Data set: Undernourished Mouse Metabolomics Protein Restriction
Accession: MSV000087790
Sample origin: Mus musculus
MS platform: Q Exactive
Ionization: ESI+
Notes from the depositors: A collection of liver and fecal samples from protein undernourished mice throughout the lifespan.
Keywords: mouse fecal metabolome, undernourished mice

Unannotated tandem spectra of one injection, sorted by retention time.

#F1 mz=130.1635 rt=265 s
57.072 7
71.932 2
72.939 2
74.026 11
74.099 10
78.001 3
84.047 2
84.083 5
87.007 6
88.115 51
97.855 2
107.954 2
113.967 2
130.163 100

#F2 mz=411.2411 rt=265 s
107.052 13
108.084 4
120.084 4
138.096 19
162.097 3
168.107 4
180.107 100
274.152 11
305.195 9
411.242 4

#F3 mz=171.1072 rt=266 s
55.056 43
67.056 4
69.072 20
72.047 100
83.088 48
89.074 78
89.943 6
93.073 23
107.089 26
111.084 69
125.100 50
130.970 6
148.982 8
153.096 11

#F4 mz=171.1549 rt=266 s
55.056 44
69.072 15
72.047 88
83.088 50
89.074 86
89.943 14
93.073 16
107.089 18
111.084 65
125.100 44
130.971 12
148.982 24
153.096 12
171.154 100

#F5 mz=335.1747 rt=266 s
57.036 15
72.047 22
78.040 14
86.063 11
102.041 10
107.053 8
114.041 8
117.040 9
120.051 8
128.075 85
132.052 15
149.079 25
205.107 100
317.163 43

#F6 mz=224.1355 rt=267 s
58.067 15
60.083 9
79.057 20
91.057 20
93.073 73
95.052 4
103.057 4
113.967 4
119.053 9
121.069 25
141.963 4
159.975 4
165.060 38
224.135 100

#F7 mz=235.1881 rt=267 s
55.020 14
58.067 4
67.056 9
86.099 100
95.052 21
107.053 10
123.048 13
129.059 9
141.059 43
235.188 24

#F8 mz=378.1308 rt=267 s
55.056 15
72.083 100
86.099 63
95.088 18
120.085 94
123.084 13
147.049 20
163.044 67
181.055 38
185.171 37
189.061 28
213.166 29
219.155 29
247.151 14

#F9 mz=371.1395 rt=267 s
106.068 9
148.080 25
166.092 100
167.039 4
273.168 4
291.179 16

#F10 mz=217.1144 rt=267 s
55.056 31
59.051 4
73.037 4
83.052 56
89.063 24
101.063 23
111.048 100
111.084 7
113.063 7
129.059 15
155.075 92
173.086 84
199.102 11
217.114 86

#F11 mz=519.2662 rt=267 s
107.053 15
120.084 4
123.048 19
138.096 36
154.091 15
179.099 4
200.113 5
254.125 10
260.136 7
272.136 100
288.133 28
382.176 40
397.222 4
519.266 20

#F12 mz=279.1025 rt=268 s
57.072 3
95.052 3
149.028 63
153.095 2
161.101 3
162.104 3
173.057 3
201.053 27
208.112 3
215.135 5
216.138 5
219.064 39
226.123 5
279.102 100

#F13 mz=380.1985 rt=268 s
67.056 6
79.057 8
81.072 8
95.052 5
107.053 100
108.084 33
168.108 38
180.108 6
214.129 21
272.135 6
273.146 5
274.152 40
291.205 6
380.196 49

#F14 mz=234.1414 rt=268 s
55.056 9
83.052 15
89.062 5
101.063 7
111.048 40
129.058 6
139.080 4
155.075 48
173.086 40
192.834 3
199.103 9
202.174 3
217.114 100

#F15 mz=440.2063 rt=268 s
107.052 4
119.053 11
147.049 100
309.105 16

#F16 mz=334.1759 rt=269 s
97.067 8
101.063 4
105.073 10
107.053 76
133.069 83
145.069 64
159.086 5
161.065 14
179.075 17
187.081 29
205.092 25
239.113 8
263.114 16
281.126 100

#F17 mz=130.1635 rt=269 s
57.072 11
71.931 4
72.940 3
74.026 12
74.099 11
78.001 5
84.047 3
84.083 4
85.068 3
86.099 3
87.007 6
88.115 52
89.942 3
130.163 100

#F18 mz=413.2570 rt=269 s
83.088 8
107.053 18
113.027 8
122.100 79
125.027 9
126.095 5
153.023 12
164.112 14
165.024 8
182.123 100
247.188 15
277.043 26
288.168 7
307.211 87

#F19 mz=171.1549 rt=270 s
55.056 38
72.047 100
83.088 40
89.074 83
89.943 13
93.073 11
107.089 8
107.954 9
111.084 35
125.100 22
130.971 14
148.982 39
153.096 8
171.154 98

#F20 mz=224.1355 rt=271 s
58.067 14
60.083 10
79.057 22
91.057 20
93.073 72
95.052 4
113.967 6
119.053 10
121.068 21
141.963 4
155.979 4
159.974 4
165.060 38
224.135 100

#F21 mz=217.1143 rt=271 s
55.056 31
83.052 47
89.063 19
95.089 11
101.063 25
111.047 100
113.063 7
127.079 13
129.058 15
155.075 86
173.086 85
179.961 6
199.103 11
217.114 87

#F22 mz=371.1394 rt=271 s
106.068 11
148.080 24
166.091 100
273.167 5
291.179 15

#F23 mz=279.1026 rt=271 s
57.072 3
121.032 2
149.028 64
173.057 4
186.223 2
201.052 26
219.064 40
279.102 100

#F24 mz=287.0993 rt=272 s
68.999 5
81.072 8
91.057 10
95.052 7
97.068 6
113.063 5
119.053 16
123.084 8
147.048 38
167.039 87
287.100 100

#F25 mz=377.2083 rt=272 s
79.057 7
81.073 6
91.057 6
97.068 14
105.073 9
107.089 7
121.068 8
131.090 9
143.090 7
147.086 6
163.117 7
173.101 10
265.168 8
377.207 100

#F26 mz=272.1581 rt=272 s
81.073 10
109.068 14
111.048 100
121.105 17
123.121 16
139.116 12
149.101 7
167.112 42
173.101 4
191.113 4
209.124 19
219.108 8
237.119 9
255.130 41

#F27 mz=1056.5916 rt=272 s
70.067 100
72.083 23
84.047 8
86.099 22
102.058 11
127.091 26
155.086 65
186.130 5
197.135 7
256.137 9
284.133 46
369.225 6
397.220 9
843.470 10

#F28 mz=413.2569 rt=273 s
55.056 4
83.088 7
107.052 22
108.084 5
122.100 80
126.095 6
164.112 13
182.123 100
247.188 22
289.200 5
307.211 66
413.255 17

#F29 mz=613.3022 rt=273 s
81.072 12
121.105 13
126.026 80
159.122 15
199.155 13
208.070 17
209.139 18
227.150 14
319.252 14
337.262 33
462.281 100
480.292 54
498.302 55
516.315 19

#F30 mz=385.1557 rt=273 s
96.084 5
120.084 5
121.092 3
124.080 23
138.096 7
180.107 100
303.180 36
